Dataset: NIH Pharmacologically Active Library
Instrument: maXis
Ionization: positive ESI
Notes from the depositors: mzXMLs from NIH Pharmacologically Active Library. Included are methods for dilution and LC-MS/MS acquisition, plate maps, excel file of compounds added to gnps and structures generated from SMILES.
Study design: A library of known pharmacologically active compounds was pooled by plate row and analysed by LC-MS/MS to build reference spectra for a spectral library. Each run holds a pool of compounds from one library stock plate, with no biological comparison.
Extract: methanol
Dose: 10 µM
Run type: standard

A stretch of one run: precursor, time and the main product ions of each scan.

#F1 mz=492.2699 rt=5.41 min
256.1326	100%
283.1159	35%
239.1049	30%
279.3121	29%
120.0767	28%
149.1286	28%
181.0969	25%
179.0856	23%
221.0924	21%
446.2718	21%
151.1366	20%
153.0882	20%
173.1375	19%
195.1381	19%
322.9257	19%
419.1955	19%
418.2035	18%
462.7896	18%
135.0783	18%
189.1146	18%
323.2226	18%
257.1334	17%
282.1133	17%
447.2932	17%
256.0825	16%
105.0312	16%
122.0627	16%
137.0602	16%
165.0782	16%
170.9967	16%
254.1243	16%
152.0728	15%
253.1448	15%
159.8774	15%
196.1449	15%
191.0767	14%

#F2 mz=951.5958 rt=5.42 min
437.1902	100%
537.3889	21%
438.1893	15%
538.4027	12%
213.0491	10%
679.0658	10%
359.6866	9%
242.0494	9%
437.0146	9%
388.8369	8%
261.2297	8%
112.0473	8%
328.6990	8%
425.3640	8%
278.3184	7%
265.1561	7%
389.3434	7%
539.4028	7%
226.9580	6%
612.0276	6%
211.0203	6%
296.2979	6%
324.1608	6%
439.4229	6%
827.9730	6%
331.0487	6%
558.2957	6%
793.7817	6%
857.2933	6%
540.3782	6%
542.7497	6%
666.2382	6%
737.8575	5%
829.9673	5%
393.2253	5%
394.8492	5%

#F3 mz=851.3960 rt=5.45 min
438.1924	100%
437.1980	98%
808.0095	75%
537.3964	54%
337.1076	36%
496.9050	34%
523.1625	32%
538.3779	32%
208.9811	30%
436.6900	28%
202.9768	27%
409.0341	27%
512.2621	27%
634.1854	27%
395.7909	25%
524.7206	24%
539.4023	24%
572.7885	24%
599.2386	24%
450.9079	23%
173.1977	22%
809.0097	22%
226.9430	21%
261.0592	21%
372.8658	21%
586.7004	21%
430.8989	20%
494.7643	20%
651.0775	20%
669.7155	20%
227.0389	20%
439.1766	20%
439.2124	20%
487.8381	20%
271.9402	19%
596.7029	19%

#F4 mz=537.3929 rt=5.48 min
463.8224	100%
231.0605	87%
537.3859	77%
249.1203	73%
273.0082	73%
325.2693	72%
535.3195	62%
273.0378	60%
202.1073	58%
234.0502	58%
346.8373	58%
283.1206	57%
412.1157	55%
297.1861	52%
148.0766	50%
256.0222	50%
219.8572	48%
453.1468	48%
478.1802	48%
392.8389	47%
413.1305	47%
189.0107	45%
423.1710	43%
258.1220	42%
400.2823	42%
227.9307	38%
255.0486	37%
374.2240	37%
512.0868	37%
250.9173	22%
253.2685	20%

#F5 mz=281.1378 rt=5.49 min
133.0639	100%
178.0325	57%
105.0705	55%
152.9504	46%
187.0239	45%
158.0982	44%
173.9820	41%
94.0384	39%
132.9104	39%
183.1114	38%
96.0858	37%
115.0292	37%
266.1003	37%
151.8373	34%
221.1162	25%
279.1726	25%
215.9467	10%

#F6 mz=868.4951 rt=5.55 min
537.3913	100%
538.3954	53%
539.3901	23%
539.3144	8%
546.1863	8%
426.7854	8%
542.9397	8%
673.6306	7%
764.7465	7%
166.0206	7%
334.2467	7%
475.4070	7%
652.7799	7%
725.4802	7%
352.1018	7%
468.3294	7%
531.7331	7%
536.8490	7%
255.8914	7%
233.0158	6%
537.9240	6%
586.7293	6%
309.2357	6%
536.9228	6%
675.1192	6%
540.3915	6%
323.1438	6%
537.4660	6%
541.1093	6%
541.5029	5%
611.0972	5%
667.3482	5%
541.4184	5%
564.1943	5%
380.0796	5%
514.0475	5%

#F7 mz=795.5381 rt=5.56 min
795.5342	100%
355.2010	20%
132.0466	18%
115.9617	17%
274.9286	17%
126.0596	17%
466.2255	16%
668.2946	16%
357.7526	15%
441.1935	15%
281.1679	15%
397.9836	15%
465.1903	14%
630.2867	14%
664.5335	14%
759.4608	14%
449.7886	14%
460.8647	14%
578.1121	14%
592.7954	13%
735.3940	13%
736.6252	13%
755.0244	13%
308.0783	13%
415.8288	13%
467.3866	12%
397.9360	12%
467.0123	12%
537.3832	12%
350.9040	11%
501.3249	11%
510.1964	11%
630.6965	11%
278.0130	10%
538.4135	10%
625.8574	10%

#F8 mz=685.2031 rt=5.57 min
354.0985	100%
355.0996	49%
356.1008	31%
406.9675	23%
149.0249	22%
201.0869	22%
315.2213	21%
577.0977	19%
371.0345	19%
292.1429	18%
285.1466	18%
202.9257	17%
257.1122	16%
328.2262	16%
437.1974	16%
357.0865	16%
419.1471	16%
298.0255	15%
300.0420	15%
213.0315	15%
359.4259	14%
423.7561	14%
177.9894	14%
212.9995	14%
384.9101	14%
260.9626	13%
353.8330	13%
358.3249	13%
245.8729	13%
339.0744	13%
418.8904	13%
625.1552	13%
353.1594	13%
330.2341	12%
358.1667	12%
456.8228	12%

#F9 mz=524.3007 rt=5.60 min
524.3004	100%
192.1005	99%
250.1062	23%
232.0947	20%
252.0695	19%
176.0746	19%
506.2841	19%
464.2856	17%
207.0632	16%
218.0780	16%
222.0707	15%
193.1059	15%
251.1118	14%
177.0761	14%
204.0683	14%
169.0503	13%
162.0906	13%
220.0941	12%
296.0960	12%
96.0798	11%
342.2411	11%
219.0839	11%
207.0894	10%
224.0723	10%
236.0898	10%
120.0818	10%
178.0934	10%
163.0995	10%
264.0691	9%
306.0753	9%
193.0488	8%
164.1037	8%
225.0817	8%
191.0933	8%
356.1073	8%
222.1046	8%

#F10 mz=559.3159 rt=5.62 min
285.1201	100%
318.0979	78%
285.0701	68%
559.3175	54%
300.0845	51%
319.1022	50%
253.0406	34%
253.0978	33%
257.0508	32%
541.3006	32%
220.0933	30%
287.0760	30%
259.0832	29%
320.1074	29%
301.0947	28%
175.1284	28%
204.9410	27%
185.1288	23%
526.2889	23%
306.1704	22%
435.2191	22%
170.0922	21%
258.0594	21%
260.0826	21%
215.0350	21%
239.0458	21%
476.2582	21%
483.2662	20%
263.1396	20%
432.2429	19%
162.9574	19%
174.0974	19%
277.0316	19%
302.0955	19%
509.2735	19%
206.0800	18%

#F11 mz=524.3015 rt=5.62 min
524.3037	100%
192.1024	29%
249.0637	21%
218.0782	20%
232.0973	19%
193.0349	19%
356.1158	18%
236.0946	15%
161.0601	14%
507.3369	13%
169.0537	13%
126.1178	12%
176.0753	11%
298.1474	10%
158.9753	10%
113.0652	9%
223.0640	9%
219.0938	9%
204.0665	9%
224.0792	9%
432.1519	9%
223.0408	8%
97.0881	8%
163.0947	8%
190.0822	8%
228.0899	8%
252.0769	8%
279.0993	8%
206.8918	8%
284.0758	8%
237.0779	7%
253.0499	7%
229.9333	7%
100.8772	7%
167.0841	7%
437.1728	7%

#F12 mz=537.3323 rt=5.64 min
186.1128	100%
265.0970	95%
206.0788	88%
262.0505	74%
263.1336	71%
204.1019	68%
190.1028	63%
245.1268	62%
254.0444	61%
174.0547	61%
216.0449	59%
217.1050	58%
231.1141	57%
266.0824	54%
487.3001	53%
459.3080	51%
190.0816	48%
213.1027	48%
249.0769	48%
205.1390	46%
97.0861	46%
180.0128	46%
519.3165	45%
203.1177	45%
132.0801	43%
203.0689	43%
207.0692	43%
188.0669	42%
204.0408	42%
337.1094	42%
162.0869	41%
232.0708	41%
215.1118	41%
214.1094	41%
208.0440	40%
320.1022	39%

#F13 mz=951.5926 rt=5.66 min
537.3927	100%
437.1890	94%
135.0066	36%
353.1821	31%
454.5288	29%
539.3982	29%
538.3954	28%
438.1984	27%
390.8569	26%
932.6406	26%
337.9907	25%
477.0968	24%
505.1201	24%
270.0530	23%
438.1586	23%
553.3640	23%
289.1773	23%
447.0197	22%
744.1044	21%
311.1287	21%
421.1138	21%
435.1899	21%
740.0001	20%
811.1812	20%
345.1341	19%
238.9258	19%
508.9026	19%
620.7889	19%
672.9904	19%
790.6558	19%
911.5176	18%
453.1550	18%
767.3579	17%
133.0595	16%
439.1934	16%
528.8594	16%

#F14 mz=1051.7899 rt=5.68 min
537.3915	100%
538.3936	63%
833.9747	16%
129.0517	15%
237.0712	14%
543.1208	13%
540.3830	13%
784.4504	12%
282.0866	12%
703.2184	12%
847.4500	12%
295.3121	11%
539.3955	11%
958.0181	11%
630.3420	11%
670.3186	11%
191.8506	11%
274.9915	11%
669.8034	11%
679.0971	11%
828.8555	11%
731.7396	10%
289.1587	10%
665.7659	10%
684.3406	10%
800.0524	10%
573.0127	9%
616.8331	9%
412.3176	9%
515.7775	9%
538.9173	9%
458.7737	8%
660.7118	8%
536.9969	8%
625.9921	8%
840.7883	8%

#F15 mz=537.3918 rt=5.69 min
537.3918	100%
174.0319	23%
185.1086	22%
479.8705	22%
168.0116	20%
204.1011	20%
367.8102	20%
147.0708	19%
213.1161	19%
231.1180	19%
189.1613	19%
132.0787	18%
194.0598	18%
271.1533	18%
326.1314	18%
162.0872	18%
323.3696	17%
406.8276	17%
234.1355	17%
386.7912	17%
233.0990	16%
251.1160	16%
214.0964	16%
316.6581	16%
242.0465	15%
325.0935	15%
369.2086	15%
331.9767	15%
446.8517	15%
196.9848	15%
234.0624	15%
262.0509	15%
346.8003	15%
224.0262	14%
270.1808	14%
340.2451	14%

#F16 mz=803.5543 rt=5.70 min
537.3909	100%
538.3998	32%
539.3964	28%
289.1512	10%
308.8582	7%
520.9982	6%
537.3109	6%
253.8993	6%
538.2755	6%
435.2692	6%
416.7064	6%
632.9435	6%
370.2113	6%
233.0890	5%
456.1133	5%
315.1900	5%
460.7285	5%
537.5184	5%
392.2711	5%
219.9310	5%
234.1020	5%
444.3141	5%
522.3939	5%
541.4711	5%
289.8142	5%
661.4081	5%
367.1540	4%
539.0146	4%
711.0945	4%
360.0606	4%
491.5647	4%
685.2889	4%
568.6904	4%
415.1639	4%
355.0776	4%
356.8576	4%

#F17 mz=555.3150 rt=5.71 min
289.1470	100%
233.0912	79%
223.0918	39%
496.0939	39%
191.1154	34%
237.0315	33%
117.9659	32%
272.8734	30%
305.1406	30%
537.3246	30%
406.9882	28%
420.2283	28%
464.2555	27%
208.1046	26%
313.1861	26%
449.1772	26%
451.9360	26%
150.0864	26%
216.0374	26%
235.0866	26%
252.1011	26%
255.2298	26%
326.0919	26%
234.0959	25%
291.1745	25%
215.0877	24%
196.0334	23%
545.9310	23%
387.9978	23%
397.9205	23%
525.1100	23%
288.8798	22%
291.1983	22%
351.0237	22%
552.3021	21%
172.1256	20%

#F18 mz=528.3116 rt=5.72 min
223.0433	100%
528.3123	69%
409.2376	41%
168.0226	23%
209.0226	22%
241.0611	20%
169.0314	19%
250.0511	15%
224.0467	15%
147.0428	14%
225.0505	14%
256.0589	13%
181.0314	13%
271.0864	13%
237.0937	12%
191.0934	12%
149.0046	11%
127.1460	11%
177.0742	11%
235.0775	11%
243.0787	10%
244.7760	10%
179.0047	10%
410.2444	10%
183.0011	10%
179.0202	9%
196.0445	9%
104.9966	9%
137.0262	9%
197.0641	9%
120.0852	9%
178.0804	9%
136.0587	9%
151.0165	9%
270.0765	9%
307.0861	9%

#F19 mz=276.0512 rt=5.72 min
154.0139	100%
95.0456	81%
123.0436	74%
156.0170	64%
124.0433	59%
166.0695	49%
154.0290	45%
171.0567	44%
213.9385	42%
143.0151	42%
246.0638	42%
133.0665	41%
146.0684	40%
156.0453	39%
203.9139	39%
245.1124	39%
260.1181	39%
115.0549	38%
116.0133	36%
141.0269	36%
208.9554	36%
229.0711	35%
100.9972	34%
101.9878	34%
155.0301	34%
162.0062	34%
186.0915	33%
262.1250	33%
198.9227	32%
167.1434	31%
235.0623	31%
116.1548	31%
119.0862	31%
150.9484	31%
222.0051	31%
235.9511	31%

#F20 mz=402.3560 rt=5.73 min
283.2617	100%
284.2657	44%
285.2674	18%
152.8372	14%
132.1062	11%
281.8796	11%
261.1753	11%
359.2385	10%
297.8281	10%
259.1592	9%
291.1644	9%
331.1835	9%
140.0883	8%
178.9952	8%
221.0837	8%
286.0688	8%
286.1866	8%
246.8762	8%
150.0913	7%
187.0539	7%
222.2543	7%
285.9308	7%
217.1242	7%
120.1027	7%
277.1080	6%
282.1470	6%
180.0913	6%
283.3008	6%
284.7675	6%
377.2333	6%
402.3612	5%
182.7992	5%
283.9753	3%
284.8783	3%
158.0933	2%
303.8834	2%

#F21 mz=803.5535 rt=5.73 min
537.3944	100%
538.4007	37%
539.3947	27%
404.1984	21%
554.9200	20%
572.7321	19%
121.0643	17%
390.2869	16%
537.4455	16%
263.9262	15%
512.2537	15%
482.7787	14%
291.8576	13%
522.7534	13%
564.9091	13%
275.9562	12%
290.1227	12%
376.0359	12%
226.9342	12%
270.1089	12%
408.4592	12%
472.8679	11%
272.9228	11%
419.1763	11%
435.9921	11%
355.2765	10%
531.9678	10%
169.0970	10%
540.3926	10%
538.6451	10%
329.2191	9%
548.0958	9%
640.8851	9%
541.4990	9%
547.7789	9%
458.8124	9%

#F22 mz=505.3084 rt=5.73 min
505.3144	100%
162.0467	43%
203.0394	36%
217.0971	35%
245.1062	35%
159.0934	33%
369.2699	33%
442.2650	32%
203.0990	31%
222.0516	31%
454.4656	30%
206.0156	29%
220.0441	29%
179.0192	29%
187.0703	29%
256.1401	29%
448.2581	29%
276.8364	28%
121.0140	28%
157.0988	28%
234.0563	27%
236.0734	26%
176.0707	26%
193.0712	26%
209.0475	24%
267.7718	24%
435.1737	24%
192.0466	22%
437.1856	22%
59.8938	22%
133.0435	22%
238.1237	22%
258.9285	22%
177.0725	21%
188.0761	21%
221.0457	21%

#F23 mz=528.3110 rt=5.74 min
528.3043	100%
223.0404	88%
151.0176	42%
196.0388	41%
410.2525	40%
409.2384	39%
181.0265	33%
305.2031	28%
268.1268	28%
195.0515	27%
174.1342	27%
255.0867	27%
283.0759	27%
208.0366	26%
306.1600	26%
238.1035	26%
195.0153	25%
409.2469	25%
132.0192	24%
180.0245	24%
237.0908	24%
256.0529	24%
147.0419	23%
169.0346	23%
224.0444	23%
296.0638	23%
331.8387	23%
162.0821	23%
167.0506	23%
188.0160	23%
201.0476	23%
436.2370	23%
150.0162	22%
164.0722	22%
165.0220	22%
207.9926	22%

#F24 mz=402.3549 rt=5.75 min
283.2598	100%
382.3415	17%
284.2702	14%
147.1142	13%
95.0855	13%
205.1890	13%
174.9546	12%
288.9642	12%
256.1591	12%
322.9508	12%
190.0190	12%
192.9080	12%
229.1161	11%
282.2103	11%
224.1036	10%
119.0948	10%
232.0932	10%
241.9411	10%
245.1029	10%
303.2070	10%
341.2296	10%
264.9974	10%
188.0596	10%
254.1449	9%
233.0919	9%
319.8963	8%
287.1097	8%
227.1230	8%
345.1638	6%
396.0446	6%
285.0394	4%
289.1402	4%
201.1012	3%

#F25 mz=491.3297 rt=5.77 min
160.0767	100%
161.0817	70%
175.0937	63%
192.0482	61%
174.0929	60%
248.0683	55%
489.3306	55%
206.0642	53%
164.0557	49%
413.9115	37%
251.8766	32%
249.0826	29%
472.1840	29%
188.1006	27%
475.7024	27%
382.0574	26%
205.0493	25%
145.0670	25%
184.1335	25%
220.9357	25%
194.0541	24%
316.9662	24%
193.0462	24%
250.1139	24%
292.0955	22%
362.3950	22%
195.0508	22%
207.0649	22%
252.1831	22%
440.3288	22%
215.0847	21%
221.1369	21%
146.0948	20%
460.2838	20%
489.8098	20%
462.2847	19%

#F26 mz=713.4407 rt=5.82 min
713.4487	100%
407.1771	22%
127.0404	15%
472.8589	14%
565.6943	14%
171.0540	13%
393.4860	13%
259.1109	13%
538.1136	13%
303.1457	12%
695.5389	12%
408.1688	12%
539.1807	12%
598.7858	12%
407.8638	12%
681.0124	12%
162.9473	11%
370.8662	11%
641.3835	11%
367.1385	11%
447.2976	11%
305.1579	10%
557.1442	10%
183.1059	10%
261.0818	10%
432.8970	10%
207.0034	10%
215.0817	10%
642.3719	10%
371.1576	10%
111.9084	9%
536.9277	9%
613.9743	9%
54.9508	9%
326.9261	9%
365.0668	9%

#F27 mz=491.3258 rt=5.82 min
160.0748	100%
434.2706	57%
206.0617	47%
175.0971	39%
248.0726	37%
192.0464	35%
161.0812	29%
174.0881	24%
220.0764	20%
162.0855	18%
207.0665	16%
263.0860	15%
193.0507	15%
233.0524	14%
435.2703	14%
132.0810	14%
460.2935	14%
219.0699	12%
164.0493	12%
246.0636	11%
460.2829	11%
187.1015	11%
248.1912	11%
250.0731	11%
145.0885	10%
84.0413	10%
133.0687	10%
195.0619	10%
67.8892	10%
117.8707	10%
407.1889	10%
448.2864	10%
61.0017	9%
178.0643	9%
249.0762	9%
259.1334	9%

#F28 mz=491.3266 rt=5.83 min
160.0746	100%
161.0839	71%
248.0720	62%
175.0982	60%
174.0904	50%
192.0465	47%
206.0650	39%
257.1484	34%
220.0785	29%
460.2805	26%
146.0981	26%
434.2683	24%
173.0807	23%
221.0786	22%
207.0698	20%
436.2621	18%
194.0404	16%
262.0903	16%
86.0494	16%
458.2710	16%
115.9533	15%
489.3652	14%
117.0554	14%
205.0511	14%
435.2798	14%
114.0430	13%
114.8905	13%
258.1594	13%
293.0985	13%
179.1047	13%
219.0659	13%
244.0509	13%
187.1062	13%
204.0474	13%
258.9413	13%
270.0205	13%

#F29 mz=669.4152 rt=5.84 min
669.4153	100%
303.1378	33%
350.0325	21%
235.1727	19%
405.2755	19%
133.0665	18%
425.4752	18%
555.1027	17%
620.4969	17%
389.1159	16%
274.1539	16%
300.9171	15%
437.1897	15%
624.5591	15%
271.1533	15%
403.8383	15%
200.1006	15%
348.1656	14%
407.1764	14%
225.0343	14%
311.2869	14%
331.1902	14%
482.1535	14%
265.1369	14%
408.1842	14%
537.3939	14%
597.3405	14%
309.0435	13%
319.1209	13%
340.1900	13%
508.1310	13%
574.9537	13%
365.1126	12%
559.2747	12%
199.0883	12%
466.1701	12%

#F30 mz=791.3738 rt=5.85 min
407.1832	100%
235.1690	38%
462.1094	31%
411.7885	25%
408.1861	24%
417.7919	23%
502.7524	23%
455.1107	22%
339.1592	22%
363.3653	21%
202.1696	20%
319.2098	20%
343.1147	20%
353.1637	20%
652.6789	20%
409.1835	20%
676.4237	20%
520.7393	19%
562.6642	19%
278.2124	18%
311.0096	18%
313.2143	18%
703.8154	18%
410.1947	17%
544.7504	17%
316.1342	17%
537.3954	17%
558.5078	17%
388.1148	16%
744.2950	16%
313.1826	16%
577.2038	16%
643.7501	16%
774.6037	16%
539.3889	15%
471.2678	15%

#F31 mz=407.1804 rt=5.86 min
133.0624	100%
182.0866	57%
279.1526	55%
145.1029	51%
260.1307	49%
311.1217	49%
121.0971	48%
361.1754	47%
148.0427	46%
354.1367	46%
355.1337	44%
224.0023	43%
129.9713	42%
407.1805	42%
359.2451	41%
203.0421	39%
279.1293	39%
199.0607	38%
235.1690	38%
280.1644	38%
309.0539	38%
134.0670	37%
235.0590	37%
96.9089	36%
281.1614	36%
312.1090	36%
255.1979	35%
193.1236	33%
141.1006	32%
333.1888	32%
237.0038	31%
405.2672	31%
272.0683	30%
308.2566	30%
265.0331	29%
388.8135	29%

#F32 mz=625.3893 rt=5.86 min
625.3885	100%
235.1696	34%
622.9034	28%
258.8835	20%
346.1518	20%
295.0316	17%
513.2507	17%
538.3999	17%
376.2055	17%
445.9263	17%
397.8131	17%
622.4393	17%
200.0976	16%
541.1605	16%
299.0454	15%
496.9673	15%
254.9913	15%
622.4001	15%
546.8007	15%
597.7927	15%
112.0516	14%
232.9217	14%
391.1954	14%
607.0745	14%
165.0757	14%
226.1552	14%
287.1502	14%
380.2233	14%
517.2296	14%
348.1320	14%
374.1314	14%
386.1376	14%
172.1177	13%
623.3556	13%
248.7842	13%
327.1816	13%

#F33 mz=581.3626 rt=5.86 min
581.3625	100%
171.0588	11%
355.0512	8%
331.1683	8%
192.8610	8%
229.0950	7%
272.1504	7%
184.1011	7%
155.0771	6%
363.1375	6%
97.0421	6%
275.1499	6%
431.9615	6%
308.1343	6%
348.1580	6%
303.1328	6%
468.7993	6%
456.4192	6%
130.0235	6%
295.2300	5%
304.9145	5%
574.2283	5%
271.1438	5%
334.3706	5%
500.0692	5%
287.1603	5%
524.0918	5%
245.1091	5%
429.8751	5%
112.0516	5%
253.1417	5%
339.0967	5%
553.0972	5%
571.5462	5%
119.0101	5%
160.0638	5%

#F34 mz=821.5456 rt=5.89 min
537.3915	100%
538.3929	40%
539.3963	22%
540.4034	8%
200.0273	7%
525.4780	7%
352.1432	6%
544.8897	6%
491.1896	6%
536.2132	6%
579.7695	6%
323.8815	5%
363.9269	5%
471.5615	5%
406.2095	5%
537.6229	5%
690.7966	5%
760.9265	5%
272.1374	5%
433.0420	5%
538.2938	5%
294.0753	4%
387.1552	4%
443.2909	4%
360.4043	4%
249.3025	4%
478.4196	4%
535.5589	4%
219.0729	4%
407.0604	4%
536.2869	4%
553.7435	4%
454.3127	4%
492.2267	4%
737.5012	4%
448.7596	4%

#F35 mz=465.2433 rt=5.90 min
465.2441	100%
255.2139	8%
353.1425	8%
287.9839	8%
256.0349	7%
213.1334	7%
345.8964	7%
304.7026	7%
45.9674	7%
102.0883	7%
142.0645	7%
150.9288	7%
267.7358	6%
293.8398	6%
109.1027	6%
433.7381	6%
118.9840	6%
366.8983	6%
379.1220	6%
388.2643	6%
459.1362	6%
238.9659	6%
328.0103	6%
216.9862	5%
267.8629	5%
406.2817	5%
175.8720	5%
195.9636	5%
428.7988	5%
463.2267	5%
243.0507	5%
252.9486	5%
331.8932	5%
319.1706	5%
240.9669	5%
403.1904	5%

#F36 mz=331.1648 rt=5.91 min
219.0411	100%
149.0920	56%
127.0112	28%
240.2664	27%
135.0876	24%
147.0949	20%
220.0527	19%
121.0642	18%
154.0156	18%
185.7956	18%
205.0722	18%
122.0694	16%
275.1037	16%
46.9496	16%
196.1113	15%
98.8643	14%
116.0540	14%
128.8934	14%
93.0317	14%
187.0127	14%
209.8683	14%
220.1022	14%
276.2107	14%
312.3025	14%
85.9423	13%
175.0468	13%
258.1155	13%
329.2984	13%
220.1730	12%
119.0839	12%
109.0632	12%
242.2756	12%
245.0780	12%
255.2266	12%
171.9895	11%
241.2605	11%

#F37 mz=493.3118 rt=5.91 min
493.3112	100%
142.0621	9%
160.0739	9%
243.1308	9%
351.8669	8%
127.0337	8%
225.7424	7%
239.9761	7%
460.2756	7%
157.0413	7%
235.0499	7%
402.9067	7%
275.2094	7%
200.0920	7%
217.0038	7%
218.1312	7%
274.8397	7%
242.9328	6%
419.1761	6%
491.2085	6%
203.0393	6%
260.1276	6%
324.2290	6%
157.0588	6%
381.1728	6%
192.0409	6%
387.2688	6%
424.3550	6%
448.3000	6%
447.2640	5%
216.0929	5%
345.2045	5%
448.2706	5%
453.1298	5%
187.0620	5%
383.1047	5%

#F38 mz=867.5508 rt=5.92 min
537.3914	100%
538.4017	73%
351.1914	20%
539.3811	19%
350.2782	14%
193.0462	12%
407.7835	11%
225.8470	11%
370.7207	11%
478.9203	11%
442.7337	10%
270.7666	10%
407.2049	10%
715.6714	10%
337.1351	9%
515.2172	9%
673.1817	9%
217.0771	9%
243.9358	9%
357.1282	9%
462.1692	9%
542.6155	9%
351.2958	9%
353.1494	9%
533.8146	9%
540.4016	9%
379.3701	9%
699.9342	8%
455.5352	8%
490.4002	8%
520.2305	8%
541.4338	8%
683.7109	8%
438.8600	8%
475.8153	8%
577.3040	8%

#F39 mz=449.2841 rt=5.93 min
449.2841	100%
170.0142	28%
405.1508	28%
390.1685	27%
152.9675	25%
371.2916	25%
179.9790	24%
276.9984	24%
314.7552	24%
447.2753	24%
341.2488	23%
318.1187	22%
384.8673	22%
157.0986	22%
186.0886	21%
117.0725	20%
243.1219	20%
323.2440	20%
93.0662	20%
237.0711	20%
181.0700	19%
269.0628	19%
330.7372	19%
327.1275	18%
123.1138	18%
173.1087	17%
412.7782	17%
444.1500	17%
353.8594	16%
316.2188	15%
338.1736	14%
377.2136	14%
224.0051	14%
244.8598	14%
136.0701	13%
445.5185	12%

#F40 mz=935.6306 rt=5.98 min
421.2308	100%
419.1790	26%
422.2370	16%
420.1816	12%
321.1381	10%
355.1515	10%
538.4278	9%
203.0494	9%
423.2436	8%
596.4700	8%
193.0518	8%
654.7092	8%
146.9845	8%
178.9952	8%
232.7427	8%
257.3232	7%
877.3580	7%
221.0576	7%
539.3796	7%
553.3503	7%
916.4946	6%
582.2260	6%
421.1631	6%
134.9997	6%
322.1471	6%
444.7966	6%
537.3846	6%
124.0344	6%
520.7256	6%
392.1567	6%
421.4409	6%
762.3328	6%
336.9525	5%
538.3981	5%
560.8526	5%
537.4630	5%
